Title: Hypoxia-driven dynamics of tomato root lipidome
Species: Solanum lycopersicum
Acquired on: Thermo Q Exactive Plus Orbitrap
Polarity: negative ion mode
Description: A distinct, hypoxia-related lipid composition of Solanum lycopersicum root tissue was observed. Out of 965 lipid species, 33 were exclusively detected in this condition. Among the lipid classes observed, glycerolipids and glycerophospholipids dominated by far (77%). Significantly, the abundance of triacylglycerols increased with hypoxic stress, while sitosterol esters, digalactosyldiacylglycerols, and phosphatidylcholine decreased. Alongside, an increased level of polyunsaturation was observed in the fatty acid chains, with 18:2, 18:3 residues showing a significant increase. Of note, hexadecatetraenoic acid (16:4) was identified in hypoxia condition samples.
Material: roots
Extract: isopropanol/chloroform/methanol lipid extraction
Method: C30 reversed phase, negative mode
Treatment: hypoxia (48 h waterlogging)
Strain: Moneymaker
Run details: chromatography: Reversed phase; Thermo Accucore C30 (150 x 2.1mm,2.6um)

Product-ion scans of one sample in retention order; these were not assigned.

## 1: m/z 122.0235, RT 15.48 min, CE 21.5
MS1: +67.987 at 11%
71.0849 32
94.0281 37
122.0233 100

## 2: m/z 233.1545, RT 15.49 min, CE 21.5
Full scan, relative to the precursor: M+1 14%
83.0487 2
97.0649 1
159.0656 1
188.9410 1
201.9400 1
209.8809 1
233.1542 100

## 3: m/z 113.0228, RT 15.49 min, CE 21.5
59.0487 1
68.9943 100

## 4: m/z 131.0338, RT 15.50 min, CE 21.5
70.9305 46
85.0644 25
87.0436 48
98.9373 7
99.9244 32
113.9249 100
131.0337 17

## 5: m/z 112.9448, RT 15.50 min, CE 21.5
59.0488 2
68.9942 100

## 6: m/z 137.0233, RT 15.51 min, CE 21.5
54.9061 15
93.0330 85
108.0201 25
137.0237 100

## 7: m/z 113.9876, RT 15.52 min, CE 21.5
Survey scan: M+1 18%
57.0329 4
59.0487 3
64.9714 2
68.9943 100
69.9976 84
70.9092 5
70.9134 8
97.9299 13
106.9822 2
113.9878 17

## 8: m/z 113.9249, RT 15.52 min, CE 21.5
54.0673 2
59.0486 3
68.9942 99
69.9976 86
94.1000 2
97.9300 13
97.9781 2
113.9249 100

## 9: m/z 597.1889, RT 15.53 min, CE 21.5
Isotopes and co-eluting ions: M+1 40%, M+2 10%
65.9618 3
100.9321 14
112.9842 12
115.9193 44
133.8736 3
158.9745 100
207.2100 3
368.9220 3

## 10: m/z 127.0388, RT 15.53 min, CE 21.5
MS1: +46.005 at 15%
74.9983 34
83.0488 100
127.0390 78

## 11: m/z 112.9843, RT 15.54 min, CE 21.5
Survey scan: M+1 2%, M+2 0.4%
59.0488 1
68.9943 100
71.0507 1
112.9843 9

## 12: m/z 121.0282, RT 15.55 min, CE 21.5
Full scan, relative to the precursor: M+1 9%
86.9456 2
94.0281 2
95.0254 2
121.0282 100

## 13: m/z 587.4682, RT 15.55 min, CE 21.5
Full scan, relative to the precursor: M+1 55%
51.9582 1
77.9831 1
82.0722 1
126.0257 1
152.9930 1
543.4783 4
550.4004 1
587.4684 100

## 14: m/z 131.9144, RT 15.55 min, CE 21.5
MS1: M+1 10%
90.1203 1
99.9244 9
100.9322 6
115.9194 100

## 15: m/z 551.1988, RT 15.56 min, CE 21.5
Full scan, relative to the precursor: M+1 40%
68.9942 15
112.9843 100
182.0676 2
215.8796 3
345.0761 2

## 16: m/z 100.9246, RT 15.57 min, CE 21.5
55.9443 2
100.9246 100

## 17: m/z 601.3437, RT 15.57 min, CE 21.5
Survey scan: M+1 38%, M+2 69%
133.9605 2
459.0556 2
565.2750 3
565.3669 100
565.4580 4

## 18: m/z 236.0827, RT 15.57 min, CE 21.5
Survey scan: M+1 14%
91.9301 27
101.9283 9
103.9190 34
107.9250 10
135.9919 11
145.9303 10
174.0090 32
176.0246 91
178.0399 100
236.0831 23

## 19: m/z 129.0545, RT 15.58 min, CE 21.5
50.0482 5
69.0948 32
69.0990 100
84.9837 10
85.0280 21
99.9245 5
129.0548 8

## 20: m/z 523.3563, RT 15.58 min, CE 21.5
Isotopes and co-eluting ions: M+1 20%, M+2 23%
52.9390 2
53.0207 3
109.1211 2
112.0664 2
149.0406 2
355.0059 2
429.0703 2
437.2165 2
523.3562 100

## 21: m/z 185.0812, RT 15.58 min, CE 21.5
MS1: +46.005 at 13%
97.0649 8
123.0809 10
125.0957 26
140.8989 64
141.0911 100
156.8939 87
167.0703 9
185.0816 73

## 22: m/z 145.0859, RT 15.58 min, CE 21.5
70.0687 7
83.0489 8
99.0799 4
99.9243 5
100.9322 36
101.0595 7
101.9322 4
115.9194 100
116.9194 10
145.0860 7

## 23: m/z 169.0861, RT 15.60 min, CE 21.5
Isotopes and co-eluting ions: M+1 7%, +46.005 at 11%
71.0487 9
83.0489 4
97.0645 8
123.0804 6
125.0596 11
125.0959 100
134.0103 3
157.1251 3
169.0861 38

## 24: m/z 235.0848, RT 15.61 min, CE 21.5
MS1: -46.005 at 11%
90.9323 50
92.9015 16
101.1087 17
102.9323 29
106.9273 29
128.9841 26
145.0159 100
146.9590 43
202.9398 22

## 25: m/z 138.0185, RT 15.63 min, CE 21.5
54.0065 3
108.0203 7
111.0079 4
138.0185 100

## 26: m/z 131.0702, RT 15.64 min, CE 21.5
66.9316 9
85.0646 27
87.0438 100
90.8770 10
99.9245 29
113.0233 13
113.9247 79
131.0699 66

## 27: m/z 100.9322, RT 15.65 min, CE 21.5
99.9244 37
100.9246 35
100.9322 100
101.0227 2

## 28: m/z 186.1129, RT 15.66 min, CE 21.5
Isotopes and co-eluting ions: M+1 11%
75.8996 3
125.0959 64
139.8887 3
142.8968 8
158.8920 12
169.0862 3
180.0464 3
186.1127 100

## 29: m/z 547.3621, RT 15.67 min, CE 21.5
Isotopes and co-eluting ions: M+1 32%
68.9942 10
112.9843 100
310.2605 3
379.9561 2
437.7833 3
519.8127 2

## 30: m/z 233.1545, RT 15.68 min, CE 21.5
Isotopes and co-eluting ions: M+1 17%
71.0848 2
71.0890 3
159.0651 1
188.9423 2
224.8254 1
225.0393 1
233.1542 100
